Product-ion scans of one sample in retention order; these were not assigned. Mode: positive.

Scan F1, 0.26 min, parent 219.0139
m/z | intensité %
80.9428 | 24
82.9399 | 100
85.0254 | 9
90.9714 | 73
104.0997 | 18
109.0703 | 6
120.9792 | 8
144.0903 | 28
145.0950 | 9
150.0133 | 7
150.9324 | 9
160.0253 | 39
162.0431 | 43
164.0139 | 8
183.1049 | 6
191.0340 | 9
203.0419 | 10
217.0885 | 6

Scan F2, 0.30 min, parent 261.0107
m/z | intensité %
80.9475 | 100
82.9447 | 26
104.9918 | 2
114.0641 | 2
135.0026 | 4
144.0196 | 1
144.0943 | 2
146.1085 | 1
150.0234 | 2
154.0443 | 1
165.0162 | 2
185.0990 | 1
200.0399 | 2
203.0532 | 37
205.0586 | 1
221.0607 | 2
242.9210 | 1
261.0069 | 2

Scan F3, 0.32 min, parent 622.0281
m/z | intensité %
149.0189 | 7
150.0123 | 6
186.9644 | 2
203.0530 | 14
212.9131 | 2
245.9355 | 4
258.8160 | 5
261.0129 | 2
265.9430 | 3
267.9373 | 3
287.9419 | 4
289.9417 | 4
393.9770 | 3
475.9962 | 3
493.9958 | 3
540.0068 | 9
558.0154 | 3
622.0264 | 100

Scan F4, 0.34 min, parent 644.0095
m/z | intensité %
120.0024 | 3
135.0045 | 10
136.0083 | 5
140.0713 | 6
164.9216 | 4
178.9910 | 5
180.8953 | 3
191.0415 | 5
203.0526 | 23
219.0256 | 3
226.0499 | 4
270.9640 | 4
279.0402 | 3
320.8842 | 3
462.9258 | 4
464.8450 | 4
464.9815 | 3
644.0128 | 100

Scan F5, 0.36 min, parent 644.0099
m/z | intensité %
80.9508 | 3
135.0044 | 3
149.0175 | 8
164.9211 | 8
194.9550 | 3
203.0531 | 20
204.0687 | 3
219.0208 | 2
226.0440 | 4
249.0288 | 2
254.8261 | 3
289.9319 | 4
306.8551 | 3
318.9941 | 4
536.8966 | 3
583.9101 | 2
624.8411 | 2
644.0122 | 100

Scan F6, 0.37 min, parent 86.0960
m/z | intensité %
85.0288 | 15
86.0606 | 28
86.0961 | 100

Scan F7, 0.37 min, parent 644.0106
m/z | intensité %
135.0019 | 10
149.0139 | 4
164.9185 | 16
176.0650 | 5
191.0382 | 7
203.0500 | 15
226.0483 | 6
256.8232 | 3
283.9283 | 4
291.9244 | 3
322.0360 | 3
396.8735 | 3
444.0410 | 3
465.0573 | 3
475.0723 | 5
575.9019 | 3
602.0280 | 3
644.0127 | 100

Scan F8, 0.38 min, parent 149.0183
m/z | intensité %
80.9466 | 10
84.0441 | 40
84.9577 | 17
85.0308 | 10
102.0572 | 16
102.9679 | 6
104.0537 | 17
104.9897 | 8
107.0877 | 6
108.0213 | 7
131.0562 | 13
133.0307 | 24
134.0357 | 6
149.0176 | 100

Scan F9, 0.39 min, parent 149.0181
m/z | intensité %
80.9472 | 6
84.0442 | 34
84.9590 | 9
102.0564 | 9
104.0530 | 29
104.9912 | 11
119.0191 | 7
130.0502 | 7
131.0479 | 8
131.0894 | 5
133.0312 | 24
149.0193 | 100

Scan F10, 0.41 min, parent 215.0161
m/z | intensité %
79.0602 | 8
86.0970 | 6
110.1034 | 5
118.0851 | 5
122.0540 | 5
127.0396 | 21
131.9277 | 9
132.1013 | 7
140.0831 | 5
140.9845 | 9
149.0224 | 9
151.9341 | 7
154.0835 | 9
159.9569 | 7
176.0643 | 6
204.0115 | 6
204.9494 | 6
215.0158 | 100

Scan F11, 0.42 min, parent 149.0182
m/z | intensité %
79.0535 | 7
80.9471 | 6
83.0068 | 4
84.0408 | 8
84.9585 | 10
102.0533 | 15
104.0506 | 19
104.9932 | 11
118.0325 | 9
122.0826 | 6
130.0518 | 8
130.9684 | 5
131.0509 | 9
132.0961 | 9
133.0304 | 20
137.0311 | 10
149.0193 | 100

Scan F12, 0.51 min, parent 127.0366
m/z | intensité %
84.9588 | 30
89.9410 | 7
99.0016 | 8
124.0348 | 11
127.0384 | 100

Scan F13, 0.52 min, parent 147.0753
m/z | intensité %
84.0462 | 12
84.0787 | 22
84.9572 | 9
92.0998 | 12
101.0715 | 10
110.9778 | 15
111.0430 | 8
114.0553 | 11
118.0662 | 24
119.0472 | 7
128.9498 | 9
129.0484 | 11
130.0513 | 100
133.0763 | 12
141.8429 | 4
147.0764 | 39

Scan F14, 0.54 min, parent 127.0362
m/z | intensité %
80.9943 | 4
84.9595 | 77
88.9448 | 8
103.0063 | 11
110.9761 | 26
127.0380 | 100

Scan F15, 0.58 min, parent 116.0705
m/z | intensité %
99.0424 | 10
116.0702 | 100

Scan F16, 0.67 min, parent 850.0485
m/z | intensité %
125.0279 | 16
134.9901 | 9
185.9451 | 10
203.0535 | 28
212.9105 | 10
242.9359 | 10
248.9303 | 10
279.9175 | 10
317.9343 | 13
359.9557 | 10
523.9402 | 10
563.9722 | 14
564.9035 | 11
655.9698 | 10
805.1631 | 9
807.9950 | 100
808.9960 | 30
850.0520 | 32

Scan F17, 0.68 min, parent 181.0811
m/z | intensité %
88.9307 | 15
90.9481 | 12
97.9649 | 27
101.9639 | 13
111.9658 | 15
113.9630 | 13
119.0492 | 12
122.0577 | 16
123.0432 | 58
130.9660 | 22
134.9504 | 15
136.0764 | 45
140.0321 | 12
141.9621 | 25
158.0125 | 18
159.9678 | 100
163.0180 | 12
163.9395 | 29

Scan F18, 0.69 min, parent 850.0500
m/z | intensité %
83.0222 | 7
175.9839 | 12
195.0878 | 5
230.9266 | 5
233.0815 | 5
245.9369 | 5
247.9327 | 8
319.8580 | 5
337.0068 | 5
422.9214 | 6
572.0153 | 6
662.8544 | 5
735.7664 | 6
787.8546 | 5
807.9967 | 100
808.1130 | 5
809.0012 | 17
850.0542 | 9

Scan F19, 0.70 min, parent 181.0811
m/z | intensité %
79.9540 | 16
84.9593 | 17
95.9736 | 13
97.9667 | 48
107.0884 | 14
108.9606 | 16
120.0370 | 13
122.0556 | 14
123.0421 | 28
130.9658 | 14
136.0726 | 18
139.9632 | 21
141.9580 | 69
157.0210 | 13
158.9734 | 15
159.9684 | 100
165.0533 | 13
169.9921 | 17

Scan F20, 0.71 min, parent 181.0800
m/z | intensité %
84.9577 | 20
85.9406 | 16
97.9684 | 60
110.0114 | 23
113.9620 | 65
119.0540 | 14
121.0333 | 14
122.0557 | 25
123.0412 | 32
131.9766 | 17
135.9430 | 16
136.0723 | 21
139.9644 | 18
141.9566 | 55
148.9813 | 26
157.9822 | 21
159.9686 | 100
177.9854 | 25

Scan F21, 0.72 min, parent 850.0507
m/z | intensité %
161.0241 | 10
182.9682 | 8
212.9135 | 8
216.9497 | 10
284.9221 | 8
319.9436 | 16
456.8807 | 9
500.8317 | 11
529.8746 | 12
564.9623 | 15
583.9518 | 9
635.9768 | 8
640.8248 | 8
675.9896 | 10
704.9510 | 9
808.0040 | 100
809.0302 | 17
809.4704 | 8

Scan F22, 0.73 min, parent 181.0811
m/z | intensité %
97.0088 | 13
97.9706 | 43
106.9408 | 15
113.9606 | 20
125.0058 | 21
128.9751 | 16
129.9805 | 13
131.9803 | 26
136.0792 | 28
139.9651 | 30
140.9615 | 11
141.9341 | 10
141.9598 | 100
159.9697 | 69
164.1197 | 14
165.0543 | 19
170.9936 | 11
181.0848 | 46

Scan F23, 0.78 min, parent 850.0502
m/z | intensité %
203.0982 | 9
226.0036 | 9
227.9318 | 11
228.9093 | 9
338.9286 | 10
408.7535 | 11
422.7869 | 15
464.9651 | 13
471.9639 | 11
476.8515 | 11
511.0596 | 10
591.0784 | 10
808.0003 | 100
808.0549 | 40
808.4865 | 12
808.9954 | 28
812.9670 | 10
850.0441 | 23

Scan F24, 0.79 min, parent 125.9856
m/z | intensité %
84.9594 | 100
88.9341 | 10
102.9643 | 5
105.0365 | 10
109.0297 | 6
115.8455 | 9

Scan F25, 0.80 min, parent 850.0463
m/z | intensité %
203.0571 | 34
248.9126 | 14
351.9846 | 15
354.9281 | 20
404.9381 | 14
445.8696 | 13
463.1383 | 12
543.9515 | 13
552.7846 | 18
583.9626 | 13
601.9158 | 14
655.9326 | 17
674.9138 | 13
676.8863 | 12
680.9509 | 14
808.0071 | 100
808.9980 | 24
850.0441 | 21

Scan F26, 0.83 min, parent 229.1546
m/z | intensité %
84.9584 | 31
95.9743 | 13
111.0435 | 21
149.1001 | 29
155.9737 | 15
159.9695 | 25
162.9665 | 11
171.0420 | 16
172.0623 | 16
172.9867 | 13
175.0120 | 14
176.9867 | 17
189.0204 | 12
193.1602 | 11
194.0805 | 23
199.9555 | 29
209.9786 | 26
229.1573 | 100

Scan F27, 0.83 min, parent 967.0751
m/z | intensité %
229.9211 | 18
245.0030 | 12
248.9139 | 16
249.9378 | 16
256.9667 | 13
339.9370 | 12
342.9243 | 19
392.9619 | 13
436.7762 | 17
535.0308 | 15
538.1210 | 15
586.9371 | 12
632.0762 | 11
640.8924 | 11
678.9544 | 12
716.6567 | 13
922.0091 | 100
923.0123 | 40

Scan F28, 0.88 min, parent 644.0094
m/z | intensité %
189.0889 | 7
208.9639 | 12
276.9937 | 8
350.8078 | 15
423.9127 | 17
429.0832 | 14
433.9406 | 17
434.8789 | 9
442.0900 | 8
459.1006 | 18
483.8530 | 7
483.9723 | 17
486.2113 | 13
498.9522 | 8
551.0837 | 16
557.9320 | 7
612.8713 | 9
644.0119 | 100

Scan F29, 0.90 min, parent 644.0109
m/z | intensité %
164.9193 | 11
218.8425 | 10
268.9595 | 9
287.9224 | 13
324.8637 | 11
338.7983 | 11
357.2219 | 16
397.0798 | 8
452.0112 | 18
485.8817 | 9
496.4496 | 13
526.0394 | 10
526.9616 | 12
542.1268 | 10
553.1636 | 11
589.7829 | 5
644.0094 | 100

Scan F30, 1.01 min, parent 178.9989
m/z | intensité %
84.9579 | 97
85.0218 | 51
90.9452 | 37
91.0550 | 47
109.0663 | 36
116.9738 | 60
118.9328 | 47
119.0841 | 40
132.9006 | 19
133.0332 | 57
133.9504 | 40
136.9558 | 100
139.0306 | 54
140.0197 | 70
146.9590 | 33
172.9440 | 44
177.0115 | 56

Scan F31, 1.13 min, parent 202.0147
m/z | intensité %
81.0749 | 12
83.0507 | 11
97.9677 | 53
113.9648 | 23
114.9819 | 20
115.9796 | 19
118.9409 | 32
141.9563 | 76
144.0779 | 12
159.9691 | 100
161.9464 | 14
162.0121 | 14
163.0294 | 12
164.9841 | 12
176.9775 | 19
177.9802 | 12
182.9785 | 18
197.0106 | 12

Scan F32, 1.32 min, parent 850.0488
m/z | intensité %
113.9466 | 15
175.9934 | 11
217.0752 | 16
263.9675 | 12
299.9189 | 10
326.9029 | 10
359.9409 | 18
405.9820 | 10
406.7558 | 10
610.0310 | 10
636.8312 | 15
675.9880 | 15
781.9558 | 11
807.8839 | 10
808.0022 | 100
809.0089 | 28
810.0134 | 13
850.0425 | 21

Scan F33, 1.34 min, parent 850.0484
m/z | intensité %
131.0656 | 11
196.9768 | 14
213.9740 | 10
228.1246 | 17
236.9617 | 11
297.9322 | 23
317.9388 | 13
336.8109 | 20
570.7485 | 13
571.8834 | 11
615.7971 | 12
676.0154 | 12
698.8402 | 15
734.8628 | 11
787.0609 | 14
808.0002 | 100
809.0034 | 36
850.0374 | 11

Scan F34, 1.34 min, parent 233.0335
m/z | intensité %
84.9591 | 100
113.9612 | 14
125.9847 | 38
143.9967 | 42
144.9901 | 24
145.0172 | 26
155.1055 | 13
162.0120 | 16
162.9698 | 16
163.0269 | 28
167.0239 | 14
174.1346 | 16
175.0040 | 12
185.0196 | 12
186.9336 | 14
193.0048 | 37
202.9486 | 13
208.9731 | 14

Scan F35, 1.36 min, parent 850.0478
m/z | intensité %
165.9425 | 11
175.9878 | 12
245.9289 | 14
299.9297 | 13
308.7697 | 12
319.9245 | 13
320.9166 | 14
414.6819 | 11
526.8611 | 15
529.3642 | 12
598.4221 | 17
600.9334 | 10
684.8278 | 11
698.5056 | 13
784.7335 | 11
789.9554 | 16
807.9932 | 100
850.0400 | 13

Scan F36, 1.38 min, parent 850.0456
m/z | intensité %
132.9836 | 9
166.0238 | 11
218.8991 | 9
227.9255 | 8
228.9052 | 9
235.9724 | 8
245.9381 | 19
337.9487 | 11
350.9666 | 9
409.9511 | 8
450.9902 | 11
452.9489 | 8
577.7880 | 8
600.8842 | 11
609.8997 | 11
808.0065 | 100
808.9883 | 15
850.0407 | 13

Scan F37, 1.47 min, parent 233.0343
m/z | intensité %
84.9587 | 100
113.9624 | 20
117.0021 | 17
125.9878 | 71
128.9848 | 12
147.9543 | 15
150.9306 | 14
151.0533 | 13
153.0845 | 15
160.9621 | 12
162.9658 | 30
163.0319 | 13
165.1451 | 18
181.0355 | 16
192.9850 | 16
207.0559 | 14
208.9747 | 43
215.0219 | 15

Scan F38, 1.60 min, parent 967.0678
m/z | intensité %
212.9162 | 10
245.9986 | 7
311.9934 | 10
316.0108 | 8
460.7857 | 8
480.0182 | 8
482.8561 | 9
496.5803 | 9
565.9736 | 9
597.0635 | 8
610.8552 | 8
702.7790 | 9
714.4889 | 8
789.9958 | 12
841.4094 | 11
878.1799 | 8
922.0045 | 100
923.0242 | 20

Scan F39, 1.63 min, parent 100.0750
m/z | intensité %
85.0126 | 9
88.0231 | 12
89.0028 | 12
97.0295 | 11
100.0756 | 100

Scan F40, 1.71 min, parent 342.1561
m/z | intensité %
110.0703 | 100
131.0060 | 15
131.0667 | 7
138.0672 | 15
161.0694 | 12
169.0747 | 9
198.9928 | 8
205.0955 | 13
218.9956 | 11
220.9904 | 8
272.0978 | 8
272.9048 | 8
286.0872 | 8
297.1559 | 8
298.0165 | 8
324.1470 | 16
325.1398 | 14
342.1600 | 71

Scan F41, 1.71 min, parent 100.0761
m/z | intensité %
77.0767 | 13
79.0169 | 13
88.0238 | 9
100.0758 | 100

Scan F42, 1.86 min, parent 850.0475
m/z | intensité %
173.9941 | 10
185.9406 | 10
231.0854 | 10
255.9525 | 11
344.8951 | 10
349.9388 | 14
362.0988 | 12
431.9397 | 13
541.0222 | 13
566.6545 | 10
572.6658 | 15
622.8791 | 12
675.9883 | 24
725.2529 | 12
807.9941 | 100
809.0065 | 19
810.0064 | 13
850.0436 | 12

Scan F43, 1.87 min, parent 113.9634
m/z | intensité %
84.9602 | 20
90.9476 | 47
113.9646 | 100

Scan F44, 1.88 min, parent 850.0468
m/z | intensité %
165.8522 | 9
182.9656 | 8
227.0855 | 18
245.9364 | 15
282.8487 | 9
357.9612 | 8
458.9615 | 10
502.4807 | 9
505.1862 | 10
584.0170 | 9
594.0696 | 10
634.9128 | 9
680.0930 | 9
696.9706 | 10
741.0391 | 9
774.6660 | 13
807.9936 | 100
809.0005 | 34

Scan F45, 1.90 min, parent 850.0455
m/z | intensité %
153.0005 | 12
161.0354 | 12
226.9137 | 11
236.9564 | 11
401.9731 | 15
403.9612 | 11
464.9636 | 12
541.9536 | 12
543.1702 | 12
590.9093 | 16
601.0452 | 13
602.8918 | 14
622.0287 | 12
675.9877 | 15
735.1071 | 13
807.9992 | 100
809.0002 | 19
810.0338 | 12

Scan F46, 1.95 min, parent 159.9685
m/z | intensité %
85.0254 | 23
96.0692 | 25
97.9693 | 76
101.0604 | 30
113.9632 | 80
115.0566 | 28
117.0568 | 30
117.9358 | 39
118.9492 | 33
119.9570 | 27
130.0667 | 49
132.0831 | 41
141.9557 | 53
142.0677 | 43
143.0343 | 24
143.0626 | 26
146.0319 | 27
159.9664 | 100

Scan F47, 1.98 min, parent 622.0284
m/z | intensité %
185.9464 | 3
208.9198 | 3
227.9254 | 5
245.9368 | 5
247.9324 | 2
267.9404 | 2
269.9321 | 4
287.9448 | 2
288.9275 | 2
289.9368 | 4
290.9214 | 3
331.9517 | 2
395.9647 | 3
455.9850 | 3
477.9876 | 3
540.0034 | 12
558.0131 | 6
622.0267 | 100

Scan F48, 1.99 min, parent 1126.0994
m/z | intensité %
132.9873 | 4
145.0823 | 5
146.0589 | 33
159.0902 | 4
188.0687 | 78
193.0112 | 4
205.0983 | 100
206.1058 | 7
213.0780 | 4
227.0828 | 7
249.0645 | 7
556.0687 | 5
632.5565 | 4
801.8838 | 4
837.9584 | 5
922.0110 | 47
923.0146 | 10
979.8672 | 4

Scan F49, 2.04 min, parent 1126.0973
m/z | intensité %
118.0651 | 4
132.0776 | 4
144.0791 | 6
146.0581 | 14
188.0701 | 87
189.0753 | 9
203.0524 | 6
205.0970 | 100
206.0973 | 17
207.1050 | 3
637.0270 | 4
677.9748 | 5
742.1172 | 4
789.9795 | 3
877.1577 | 3
922.0062 | 36
923.0121 | 7
924.0001 | 3

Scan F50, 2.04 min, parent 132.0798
m/z | intensité %
86.0952 | 21
87.0947 | 4
105.0434 | 4
107.9456 | 4
108.9165 | 5
113.0606 | 4
113.9659 | 3
113.9759 | 4
116.0609 | 5
117.0539 | 3
132.0814 | 100

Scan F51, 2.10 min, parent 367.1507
m/z | intensité %
117.0385 | 17
118.0702 | 20
126.9721 | 16
130.0680 | 19
144.0788 | 48
146.0576 | 26
156.0779 | 27
159.0914 | 18
188.0723 | 100
189.0735 | 29
229.0929 | 61
258.1085 | 16
271.1090 | 20
276.1232 | 24
306.0718 | 23
314.1066 | 27
324.9852 | 15
349.1361 | 86

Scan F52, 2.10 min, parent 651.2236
m/z | intensité %
130.0456 | 17
132.0802 | 23
146.0581 | 19
174.0231 | 31
188.0741 | 33
227.0134 | 17
235.0762 | 16
243.0475 | 35
261.0623 | 26
287.9424 | 20
344.9494 | 17
415.0273 | 19
440.0576 | 22
447.1354 | 100
449.1350 | 16
469.0728 | 17
469.1237 | 20
491.0911 | 16

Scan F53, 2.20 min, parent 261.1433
m/z | intensité %
84.0401 | 21
86.0949 | 85
130.0479 | 18
132.1002 | 100
133.1083 | 19
141.0535 | 16
148.0609 | 14
167.0056 | 15
179.0067 | 16
187.0238 | 14
192.9994 | 23
197.0222 | 16
202.0415 | 17
205.0344 | 15
207.9759 | 20
211.0167 | 15
233.0512 | 15
244.1236 | 44

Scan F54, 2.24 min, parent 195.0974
m/z | intensité %
78.9988 | 13
113.9645 | 7
115.0393 | 15
117.0579 | 10
121.0316 | 16
128.0186 | 4
135.0388 | 13
136.0516 | 12
138.0644 | 25
140.0158 | 8
148.9786 | 18
151.0398 | 14
152.0693 | 11
159.0219 | 10
166.9406 | 15
168.0157 | 24
176.1034 | 11
195.0988 | 100

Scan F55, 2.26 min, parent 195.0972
m/z | intensité %
84.9573 | 15
109.9625 | 13
110.0708 | 12
113.9632 | 10
135.0265 | 14
135.0479 | 33
136.0463 | 11
141.0036 | 18
141.0420 | 19
152.9619 | 17
153.0178 | 16
159.0206 | 28
170.9737 | 10
172.0341 | 12
178.1604 | 10
180.1172 | 18
189.9707 | 17
195.0940 | 100

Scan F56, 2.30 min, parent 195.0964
m/z | intensité %
105.0324 | 51
107.0463 | 20
124.1114 | 23
128.9907 | 34
134.8952 | 22
134.9577 | 21
135.0467 | 65
136.9876 | 27
137.0155 | 25
137.1335 | 28
138.0644 | 100
141.9679 | 52
154.9652 | 34
159.0211 | 20
169.1313 | 22
172.9790 | 23
177.0074 | 25
178.0862 | 45

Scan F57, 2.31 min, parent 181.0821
m/z | intensité %
77.0375 | 4
84.9608 | 5
88.0225 | 4
88.9313 | 8
97.9693 | 11
105.0344 | 100
106.0408 | 7
113.9639 | 11
120.0788 | 4
123.0402 | 6
123.0768 | 5
124.0480 | 7
141.9588 | 18
142.0600 | 5
148.0024 | 4
157.9726 | 5
159.9711 | 23
181.0823 | 35

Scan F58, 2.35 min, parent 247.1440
m/z | intensité %
85.0270 | 13
113.0589 | 6
117.0712 | 6
118.0647 | 11
123.0060 | 6
129.1025 | 6
144.0781 | 18
145.0767 | 6
146.0585 | 56
147.0682 | 9
155.1133 | 5
159.0181 | 6
170.0597 | 7
188.0140 | 6
188.0685 | 100
189.0681 | 11
204.9792 | 7
247.1477 | 54

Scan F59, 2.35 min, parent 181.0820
m/z | intensité %
91.9257 | 3
95.0488 | 3
97.9682 | 4
103.0608 | 4
105.0324 | 100
106.0350 | 5
113.9648 | 10
120.0816 | 10
130.9669 | 5
135.0129 | 3
141.9562 | 14
150.0294 | 4
156.1345 | 3
156.9944 | 3
159.9630 | 8
162.0052 | 4
162.0527 | 4
163.0461 | 3

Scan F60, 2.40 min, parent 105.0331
m/z | intensité %
104.0723 | 4
105.0338 | 100
105.0692 | 11

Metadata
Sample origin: Homo sapiens
Acquired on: maXis 4G
Preparation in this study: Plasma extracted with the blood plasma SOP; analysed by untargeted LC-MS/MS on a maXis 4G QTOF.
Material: blood plasma
Clinical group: healthy
Study: Nobel twin study blood plasma
MassIVE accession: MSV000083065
